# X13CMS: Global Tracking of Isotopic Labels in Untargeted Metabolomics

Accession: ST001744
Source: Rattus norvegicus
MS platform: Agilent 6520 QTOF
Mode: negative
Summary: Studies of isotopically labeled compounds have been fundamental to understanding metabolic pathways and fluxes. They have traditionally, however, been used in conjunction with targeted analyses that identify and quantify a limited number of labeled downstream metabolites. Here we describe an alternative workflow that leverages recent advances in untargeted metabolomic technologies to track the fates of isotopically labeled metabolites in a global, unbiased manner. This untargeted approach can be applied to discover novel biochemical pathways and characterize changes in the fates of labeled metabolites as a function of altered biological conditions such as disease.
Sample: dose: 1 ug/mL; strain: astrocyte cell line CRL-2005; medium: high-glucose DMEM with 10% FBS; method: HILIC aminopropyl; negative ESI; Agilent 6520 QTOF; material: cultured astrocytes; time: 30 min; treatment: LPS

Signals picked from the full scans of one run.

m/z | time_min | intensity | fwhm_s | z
340.932 | 18.25 | 2.3e4 | 86 | -
420.937 | 18.27 | 3.1e4 | 83 | -
198.974 | 18.28 | 3.7e4 | 120 | -
118.969 | 18.30 | 1.0e5 | 145 | -
566.038 | 18.32 | 1.1e4 | 43 | -
528.050 | 18.33 | 1.5e4 | 8 | -
256.932 | 18.38 | 2.0e4 | 87 | -
320.032 | 18.44 | 1.4e4 | 51 | -
402.034 | 18.45 | 1.5e4 | 48 | -
484.036 | 18.45 | 1.3e4 | 47 | -
528.059 | 18.52 | 1.7e4 | 73 | -
446.058 | 18.55 | 2.3e4 | 68 | -
171.027 | 18.55 | 2.0e4 | 90 | -
364.057 | 18.57 | 2.4e4 | 66 | -
314.891 | 18.57 | 1.3e4 | 109 | -
316.888 | 18.57 | 1.2e4 | 99 | -
156.027 | 18.58 | 3.5e4 | 77 | -
282.055 | 18.58 | 2.4e4 | 63 | -
200.053 | 18.61 | 1.3e5 | 65 | 1
190.014 | 18.66 | 1.4e4 | 52 | -
258.930 | 18.66 | 1.3e4 | 96 | -
391.068 | 18.74 | 1.3e4 | 101 | -
227.063 | 18.82 | 6.0e4 | 101 | -
230.063 | 18.94 | 1.5e4 | 36 | -
259.089 | 18.99 | 5.1e4 | 33 | 1
286.100 | 18.99 | 4.8e4 | 28 | -
242.074 | 18.99 | 1.1e4 | 37 | -
215.046 | 19.00 | 2.7e4 | 22 | -
249.047 | 19.00 | 1.9e4 | 28 | 1
108.012 | 19.02 | 2.7e4 | 41 | -
119.049 | 19.03 | 1.7e4 | 47 | 1
118.050 | 19.05 | 2.7e5 | 40 | -
176.008 | 19.05 | 7.5e4 | 57 | -
330.120 | 19.07 | 1.7e4 | 19 | -
298.112 | 19.07 | 1.6e4 | 22 | 1
217.029 | 19.11 | 1.1e4 | 169 | -
74.025 | 19.13 | 4.9e4 | 64 | -
131.984 | 19.13 | 2.4e4 | 71 | -
178.006 | 19.14 | 2.5e4 | 59 | -
215.032 | 19.16 | 3.2e4 | 151 | -
249.039 | 19.19 | 1.1e4 | 76 | -
146.982 | 19.24 | 1.3e4 | 135 | -
309.066 | 19.78 | 1.8e4 | 103 | -
342.978 | 19.85 | 1.1e4 | 85 | -
367.024 | 19.93 | 1.3e4 | 95 | -
285.022 | 19.94 | 1.7e4 | 83 | -
604.898 | 19.94 | 1.4e4 | 37 | -
205.016 | 19.96 | 4.6e4 | 81 | -
371.069 | 19.97 | 1.4e4 | 36 | 1
662.856 | 19.97 | 1.1e4 | 37 | 1
127.050 | 19.99 | 2.1e4 | 65 | -
378.891 | 19.99 | 1.7e4 | 57 | -
544.942 | 19.99 | 1.2e4 | 37 | -
429.026 | 20.02 | 1.5e4 | 34 | 1
488.982 | 20.02 | 1.1e4 | 34 | -
145.061 | 20.03 | 8.6e5 | 52 | 1
203.019 | 20.03 | 1.4e5 | 79 | -
313.110 | 20.03 | 2.1e4 | 79 | -
546.940 | 20.03 | 1.5e4 | 35 | 1
486.984 | 20.03 | 1.1e4 | 35 | -
181.037 | 20.05 | 7.6e4 | 63 | 1
320.933 | 20.05 | 2.7e4 | 57 | -
260.977 | 20.08 | 4.4e4 | 58 | -
434.851 | 20.08 | 1.3e4 | 62 | -
262.975 | 20.10 | 3.0e4 | 54 | -
376.893 | 20.10 | 1.4e4 | 59 | -
128.036 | 20.10 | 1.0e4 | 61 | -
494.807 | 20.11 | 1.8e4 | 68 | -
318.935 | 20.13 | 2.7e4 | 56 | -
436.849 | 20.13 | 1.9e4 | 62 | -
438.846 | 20.13 | 1.3e4 | 64 | -
554.762 | 20.14 | 1.4e4 | 68 | -
496.804 | 20.16 | 1.5e4 | 66 | -
552.765 | 20.18 | 1.5e4 | 64 | -
492.809 | 20.19 | 1.0e4 | 62 | -
612.720 | 20.21 | 1.3e4 | 69 | 1
670.679 | 20.24 | 1.2e4 | 66 | -
728.638 | 20.24 | 1.2e4 | 68 | 1
902.516 | 20.24 | 1.1e4 | 71 | -
904.509 | 20.25 | 1.4e4 | 72 | 1
610.723 | 20.25 | 1.0e4 | 68 | -
796.414 | 20.80 | 1.7e4 | 70 | -
560.587 | 20.88 | 2.7e4 | 72 | -
794.418 | 20.89 | 1.9e4 | 70 | -
792.425 | 20.89 | 1.4e4 | 71 | -
558.590 | 21.00 | 1.7e4 | 73 | -
564.581 | 21.00 | 1.3e4 | 71 | -
798.412 | 21.02 | 1.1e4 | 70 | -
562.584 | 21.04 | 2.2e4 | 74 | -
618.545 | 21.08 | 1.1e4 | 67 | -
326.757 | 21.10 | 2.5e4 | 73 | -
620.542 | 21.11 | 1.2e4 | 66 | -
266.802 | 21.13 | 5.2e4 | 82 | -
504.626 | 21.13 | 2.2e4 | 70 | -
34.970 | 21.19 | 2.4e4 | 316 | -
506.623 | 21.19 | 1.1e4 | 70 | -
104.035 | 21.21 | 1.8e5 | 60 | -
386.712 | 21.21 | 1.7e4 | 70 | -
161.993 | 21.22 | 2.5e4 | 69 | 1
446.667 | 21.22 | 1.6e4 | 70 | -
270.796 | 21.24 | 5.4e4 | 83 | -
268.799 | 21.25 | 8.4e4 | 82 | -
500.632 | 21.25 | 2.3e4 | 71 | -
384.715 | 21.25 | 1.7e4 | 70 | -
140.011 | 21.25 | 1.2e4 | 65 | -
272.793 | 21.27 | 1.8e4 | 83 | -
150.885 | 21.29 | 3.7e4 | 93 | -
444.670 | 21.29 | 2.4e4 | 68 | -
442.673 | 21.29 | 2.1e4 | 69 | -
212.838 | 21.30 | 1.3e4 | 84 | -
208.844 | 21.32 | 2.0e4 | 87 | -
502.629 | 21.33 | 3.0e4 | 72 | -
328.754 | 21.36 | 2.1e4 | 74 | -
208.933 | 21.36 | 1.6e4 | 37 | -
324.760 | 21.38 | 1.3e4 | 75 | -
210.841 | 21.39 | 2.5e4 | 87 | -
154.880 | 21.39 | 1.2e4 | 87 | -
152.882 | 21.41 | 3.7e4 | 89 | -
576.561 | 21.52 | 1.1e4 | 16 | 1
92.928 | 21.54 | 3.6e5 | 181 | -
96.922 | 21.55 | 3.8e4 | 178 | -
94.925 | 21.57 | 2.3e5 | 181 | -
518.602 | 21.57 | 1.2e4 | 16 | -
460.644 | 21.57 | 1.0e4 | 20 | -
284.773 | 21.69 | 2.7e4 | 50 | -
282.776 | 21.71 | 1.6e4 | 49 | -
286.770 | 21.74 | 1.9e4 | 49 | -
226.815 | 21.85 | 1.1e4 | 93 | -
156.990 | 22.02 | 1.7e4 | 81 | -
298.750 | 22.07 | 1.2e4 | 89 | -
300.747 | 22.08 | 2.2e4 | 88 | -
302.744 | 22.10 | 1.6e4 | 89 | -
132.946 | 22.14 | 1.5e4 | 86 | -
164.037 | 22.33 | 1.6e4 | 85 | 1
166.859 | 22.33 | 1.2e4 | 91 | -
132.012 | 22.36 | 1.9e4 | 29 | -
168.856 | 22.41 | 1.3e4 | 91 | -
318.718 | 22.44 | 1.4e4 | 76 | -
154.061 | 22.50 | 8.2e4 | 84 | -
314.723 | 22.61 | 1.0e4 | 74 | -
36.967 | 22.66 | 1.2e4 | 313 | -
316.720 | 22.74 | 1.8e4 | 75 | -
112.896 | 22.83 | 2.3e4 | 75 | -
108.901 | 22.86 | 1.5e5 | 76 | -
110.898 | 22.93 | 1.1e5 | 76 | -
182.833 | 22.93 | 1.4e4 | 69 | -
184.830 | 22.94 | 1.6e4 | 68 | -
328.115 | 22.94 | 1.3e4 | 47 | -
173.103 | 22.99 | 5.7e4 | 69 | -
211.076 | 23.00 | 3.1e4 | 23 | 1
247.040 | 23.02 | 2.1e4 | 258 | -
292.138 | 23.02 | 1.8e4 | 51 | -
245.056 | 23.04 | 1.3e4 | 24 | -
209.079 | 23.05 | 8.7e4 | 24 | -
298.987 | 23.07 | 1.1e4 | 8 | -
293.031 | 23.08 | 3.4e4 | 6 | -
125.000 | 23.10 | 1.7e4 | 7 | -
43.020 | 23.11 | 8.2e4 | 8 | -
89.025 | 23.13 | 5.5e6 | 8 | 1
162.956 | 23.13 | 6.0e4 | 9 | -
164.953 | 23.13 | 2.6e4 | 9 | -
179.055 | 23.13 | 2.0e4 | 7 | -
146.982 | 23.15 | 9.8e4 | 11 | -
217.011 | 23.15 | 5.7e4 | 8 | -
171.026 | 23.16 | 6.0e4 | 9 | -
221.011 | 23.16 | 5.9e4 | 9 | 1
148.980 | 23.16 | 3.3e4 | 11 | -
187.000 | 23.16 | 2.9e4 | 8 | -
172.984 | 23.19 | 1.9e4 | 53 | -
269.085 | 23.22 | 1.1e4 | 20 | -
201.036 | 23.24 | 1.4e5 | 20 | 1
141.016 | 23.27 | 1.1e5 | 26 | 1
301.093 | 23.27 | 1.7e4 | 16 | 1
59.015 | 23.30 | 1.7e5 | 41 | 1
157.002 | 23.33 | 7.0e4 | 40 | -
127.000 | 23.43 | 9.5e4 | 46 | -
104.953 | 23.43 | 1.3e4 | 69 | -
102.956 | 23.49 | 3.7e4 | 69 | -
142.974 | 23.51 | 5.5e4 | 50 | -
257.066 | 23.60 | 1.1e4 | 69 | 1
118.930 | 23.61 | 2.1e4 | 70 | -
196.946 | 24.11 | 1.4e4 | 47 | -
128.959 | 24.16 | 1.1e5 | 55 | -
112.985 | 24.21 | 1.9e5 | 58 | -
280.907 | 24.24 | 1.6e4 | 43 | 1
44.999 | 24.26 | 1.9e5 | 72 | -
218.102 | 24.27 | 7.9e4 | 20 | 1
264.932 | 24.27 | 1.6e4 | 42 | -
286.088 | 24.27 | 1.2e4 | 20 | 1
302.062 | 24.29 | 1.1e4 | 19 | 1
196.021 | 24.48 | 1.2e5 | 27 | 1
211.995 | 24.48 | 8.2e4 | 23 | 1
185.992 | 24.48 | 1.7e4 | 34 | -
201.966 | 24.48 | 1.4e4 | 32 | 1
128.035 | 24.52 | 1.0e6 | 31 | 1
295.031 | 24.57 | 8.0e4 | 26 | 1
279.057 | 24.60 | 9.8e4 | 26 | 1
446.053 | 24.60 | 1.5e4 | 21 | -
142.974 | 24.62 | 4.6e4 | 68 | -
257.073 | 24.63 | 1.6e4 | 28 | -
